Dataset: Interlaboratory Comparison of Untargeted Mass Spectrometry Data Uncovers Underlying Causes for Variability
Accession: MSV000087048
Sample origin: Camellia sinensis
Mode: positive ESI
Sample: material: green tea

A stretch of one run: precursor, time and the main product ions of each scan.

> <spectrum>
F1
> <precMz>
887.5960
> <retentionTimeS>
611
#m/z, Relative intensity
548.2358, 7
591.2601, 82
592.2626, 32
593.2664, 7
607.2542, 11
608.2600, 34
609.2700, 100
610.2734, 38
611.2750, 8
869.5553, 35
870.5595, 23
871.5635, 7

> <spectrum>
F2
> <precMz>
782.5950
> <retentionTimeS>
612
#m/z, Relative intensity
184.0740, 100
185.0767, 5

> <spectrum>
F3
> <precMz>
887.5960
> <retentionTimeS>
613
#m/z, Relative intensity
547.2345, 4
548.2363, 6
591.2598, 78
592.2629, 31
593.2661, 6
607.2537, 12
608.2596, 29
609.2695, 100
610.2724, 38
611.2741, 8
869.5545, 36
870.5585, 22
871.5575, 7

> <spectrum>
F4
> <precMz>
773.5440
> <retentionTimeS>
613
#m/z, Relative intensity
184.0743, 93
185.0765, 5
195.0033, 4
519.2892, 4
756.5529, 100
757.5565, 47
758.5616, 11

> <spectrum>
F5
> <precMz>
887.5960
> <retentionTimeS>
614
#m/z, Relative intensity
548.2382, 7
591.2604, 76
592.2639, 30
593.2642, 7
607.2552, 12
608.2595, 34
609.2700, 100
610.2732, 38
611.2763, 7
869.5574, 32
870.5609, 22
871.5626, 7

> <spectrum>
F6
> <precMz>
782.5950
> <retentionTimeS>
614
#m/z, Relative intensity
184.0739, 100
185.0765, 5

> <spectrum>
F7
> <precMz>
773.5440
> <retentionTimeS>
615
#m/z, Relative intensity
184.0737, 84
195.0043, 4
519.2889, 5
756.5530, 100
757.5562, 39
758.5532, 8

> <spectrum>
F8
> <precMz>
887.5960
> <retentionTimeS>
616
#m/z, Relative intensity
548.2362, 7
591.2603, 74
592.2626, 31
593.2670, 6
607.2543, 12
608.2587, 32
609.2700, 100
610.2733, 39
611.2755, 8
869.5566, 30
870.5598, 21
871.5612, 7

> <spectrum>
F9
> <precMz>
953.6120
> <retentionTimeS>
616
#m/z, Relative intensity
952.5900, 1
953.4802, 1
953.5793, 100
953.6741, 6

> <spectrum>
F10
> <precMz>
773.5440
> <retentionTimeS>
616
#m/z, Relative intensity
184.0739, 85
185.0797, 6
195.0024, 4
519.2965, 9
756.5535, 100
757.5555, 47
758.5583, 12

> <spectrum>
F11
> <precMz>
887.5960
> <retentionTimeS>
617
#m/z, Relative intensity
548.2372, 7
591.2602, 73
592.2626, 30
593.2651, 7
607.2541, 12
608.2591, 33
609.2687, 100
610.2730, 39
611.2733, 8
869.5551, 32
870.5564, 21
871.5620, 6

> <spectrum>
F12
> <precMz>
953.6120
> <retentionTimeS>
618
#m/z, Relative intensity
952.5153, 1
952.5770, 1
953.4713, 1
953.5804, 100
953.6738, 7

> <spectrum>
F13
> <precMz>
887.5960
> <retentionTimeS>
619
#m/z, Relative intensity
547.2314, 4
548.2377, 7
591.2598, 72
592.2629, 28
593.2659, 6
607.2529, 14
608.2584, 32
609.2697, 100
610.2731, 38
611.2745, 9
869.5557, 32
870.5586, 19
871.5647, 6

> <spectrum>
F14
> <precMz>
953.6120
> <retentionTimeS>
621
#m/z, Relative intensity
952.5716, 2
953.4662, 1
953.5787, 100
953.6777, 6
953.7346, 1

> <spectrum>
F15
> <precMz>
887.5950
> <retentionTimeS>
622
#m/z, Relative intensity
547.2344, 4
548.2371, 8
591.2596, 66
592.2622, 26
593.2653, 6
607.2546, 14
608.2593, 34
609.2698, 100
610.2738, 37
611.2762, 7
869.5539, 30
870.5582, 18
871.5613, 6

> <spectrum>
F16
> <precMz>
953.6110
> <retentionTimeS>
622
#m/z, Relative intensity
675.2498, 100
867.6131, 100

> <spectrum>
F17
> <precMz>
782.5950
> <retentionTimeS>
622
#m/z, Relative intensity
184.0739, 100
185.0767, 6

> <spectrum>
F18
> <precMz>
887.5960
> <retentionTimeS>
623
#m/z, Relative intensity
548.2367, 8
591.2596, 66
592.2634, 27
593.2658, 6
607.2548, 12
608.2587, 35
609.2692, 100
610.2743, 36
611.2766, 7
869.5571, 27
870.5579, 16
871.5616, 5

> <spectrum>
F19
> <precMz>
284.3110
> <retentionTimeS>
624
#m/z, Relative intensity
240.2317, 100

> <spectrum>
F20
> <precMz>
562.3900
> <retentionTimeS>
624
#m/z, Relative intensity
522.5612, 65
523.3414, 100
524.3465, 51
525.3568, 41
525.4908, 20

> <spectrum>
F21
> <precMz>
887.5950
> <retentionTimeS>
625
#m/z, Relative intensity
548.2370, 7
591.2591, 62
592.2621, 24
593.2637, 5
607.2537, 14
608.2584, 33
609.2689, 100
610.2723, 36
611.2737, 8
869.5561, 24
870.5572, 16
871.5620, 5

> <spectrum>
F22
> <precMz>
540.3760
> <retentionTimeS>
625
#m/z, Relative intensity
539.3807, 1
539.4105, 1
539.5169, 1
540.3553, 100
540.4209, 3
540.5278, 1
540.8567, 58

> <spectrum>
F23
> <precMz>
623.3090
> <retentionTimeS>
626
#m/z, Relative intensity
545.2536, 27
546.2535, 10
573.2504, 4
591.2556, 7
605.2753, 100
606.2771, 44
607.2801, 11

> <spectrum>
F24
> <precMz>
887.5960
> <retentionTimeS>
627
#m/z, Relative intensity
547.2333, 5
548.2375, 7
591.2598, 61
592.2637, 24
593.2639, 4
607.2536, 13
608.2589, 37
609.2689, 100
610.2726, 36
611.2752, 8
869.5554, 24
870.5598, 16
871.5607, 6

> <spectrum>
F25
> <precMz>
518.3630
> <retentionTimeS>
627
#m/z, Relative intensity
517.3699, 2
517.4434, 2
518.2772, 1
518.3431, 100
518.4092, 4
518.4534, 1
518.8443, 56

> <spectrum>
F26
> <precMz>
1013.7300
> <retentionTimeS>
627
#m/z, Relative intensity
1012.6660, 1
1013.5878, 1
1013.6949, 100
1013.7972, 2

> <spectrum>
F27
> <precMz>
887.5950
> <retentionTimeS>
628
#m/z, Relative intensity
547.2369, 4
548.2369, 7
591.2593, 56
592.2628, 23
593.2640, 5
607.2534, 13
608.2592, 34
609.2693, 100
610.2732, 35
611.2770, 7
869.5557, 24
870.5577, 15
871.5601, 5

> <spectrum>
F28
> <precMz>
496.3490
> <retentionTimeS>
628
#m/z, Relative intensity
496.3292, 100
496.3918, 4
496.8314, 55

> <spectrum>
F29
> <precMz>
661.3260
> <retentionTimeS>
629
#m/z, Relative intensity
473.2326, 5
515.2439, 31
516.2471, 12
547.2688, 9
575.2645, 100
576.2683, 43
577.2698, 7
601.2807, 7

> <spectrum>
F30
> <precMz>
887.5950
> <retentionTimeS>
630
#m/z, Relative intensity
547.2328, 5
548.2365, 8
591.2590, 60
592.2625, 23
593.2658, 5
607.2532, 14
608.2586, 38
609.2684, 100
610.2721, 38
611.2728, 9
869.5549, 22
870.5561, 16
871.5601, 5

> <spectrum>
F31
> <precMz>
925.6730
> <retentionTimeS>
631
#m/z, Relative intensity
924.5294, 1
925.4791, 1
925.5419, 2
925.6432, 100
925.7331, 3

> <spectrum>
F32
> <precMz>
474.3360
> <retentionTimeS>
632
#m/z, Relative intensity
307.1126, 29
357.1508, 26
363.1706, 100
364.1767, 35
419.2321, 39

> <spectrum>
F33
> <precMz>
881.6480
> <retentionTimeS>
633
#m/z, Relative intensity
547.2350, 29
606.2479, 8
607.2548, 100
799.5327, 16
857.5537, 12

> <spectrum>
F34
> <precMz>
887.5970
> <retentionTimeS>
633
#m/z, Relative intensity
547.2347, 4
548.2389, 9
591.2600, 51
592.2635, 22
593.2665, 5
607.2542, 14
608.2598, 36
609.2697, 100
610.2729, 38
611.2766, 8
869.5564, 20
870.5607, 12
871.5616, 5

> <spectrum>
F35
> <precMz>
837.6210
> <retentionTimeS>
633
#m/z, Relative intensity
837.5056, 1
837.5903, 100
837.6812, 3

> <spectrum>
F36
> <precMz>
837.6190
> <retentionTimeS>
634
#m/z, Relative intensity
837.5058, 1
837.5908, 100
837.6796, 3

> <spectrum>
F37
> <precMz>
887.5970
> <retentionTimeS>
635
#m/z, Relative intensity
547.2327, 5
548.2374, 8
591.2601, 47
592.2625, 20
607.2528, 16
608.2598, 37
609.2700, 100
610.2730, 37
611.2762, 7
869.5572, 21
870.5598, 14

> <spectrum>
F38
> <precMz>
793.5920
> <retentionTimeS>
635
#m/z, Relative intensity
793.4788, 1
793.5638, 100
793.6500, 3

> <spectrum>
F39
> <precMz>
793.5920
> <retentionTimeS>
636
#m/z, Relative intensity
793.4792, 1
793.5641, 100
793.6501, 3

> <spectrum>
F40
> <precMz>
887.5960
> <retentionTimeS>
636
#m/z, Relative intensity
547.2350, 5
548.2378, 8
591.2609, 47
592.2645, 18
607.2548, 14
608.2596, 34
609.2708, 100
610.2736, 38
611.2750, 8
869.5567, 17
870.5614, 11

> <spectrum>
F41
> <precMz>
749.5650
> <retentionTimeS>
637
#m/z, Relative intensity
749.4545, 1
749.5385, 100
749.6204, 3

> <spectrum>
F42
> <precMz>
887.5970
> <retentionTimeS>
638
#m/z, Relative intensity
547.2333, 5
548.2367, 7
591.2603, 43
592.2626, 18
607.2546, 15
608.2581, 38
609.2695, 100
610.2729, 36
611.2769, 8
869.5583, 16
870.5592, 12

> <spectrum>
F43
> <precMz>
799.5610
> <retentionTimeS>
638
#m/z, Relative intensity
519.2937, 100
521.3094, 75
782.5671, 80

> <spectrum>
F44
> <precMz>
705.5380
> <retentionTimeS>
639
#m/z, Relative intensity
705.3968, 1
705.4424, 1
705.5123, 100
705.5931, 3

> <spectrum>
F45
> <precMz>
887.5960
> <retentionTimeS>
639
#m/z, Relative intensity
547.2339, 5
548.2365, 9
591.2590, 40
592.2624, 19
607.2540, 16
608.2593, 38
609.2689, 100
610.2729, 38
611.2753, 8
869.5558, 16
870.5587, 9

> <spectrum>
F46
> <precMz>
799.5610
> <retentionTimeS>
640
#m/z, Relative intensity
184.0722, 100
519.2929, 84
521.3084, 70
782.5696, 81

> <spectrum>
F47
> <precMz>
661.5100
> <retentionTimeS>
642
#m/z, Relative intensity
551.3273, 75
552.3301, 28
575.2644, 49
607.3901, 100
608.3953, 37

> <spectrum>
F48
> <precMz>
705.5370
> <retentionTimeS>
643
#m/z, Relative intensity
607.3876, 74
663.4505, 100

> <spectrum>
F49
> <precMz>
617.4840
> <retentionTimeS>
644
#m/z, Relative intensity
616.4512, 1
616.5009, 1
617.3305, 1
617.3839, 1
617.4606, 100
617.5402, 2

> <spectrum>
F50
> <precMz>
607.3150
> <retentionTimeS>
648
#m/z, Relative intensity
547.2690, 100

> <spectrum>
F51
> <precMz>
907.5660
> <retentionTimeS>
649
#m/z, Relative intensity
355.0695, 9
371.1040, 12
372.1004, 6
429.0929, 8
445.1227, 5
553.2222, 62
554.2233, 24
555.2284, 6
597.2126, 12
598.2183, 5
628.2202, 6
629.2389, 100
630.2421, 36
631.2498, 35
632.2576, 12
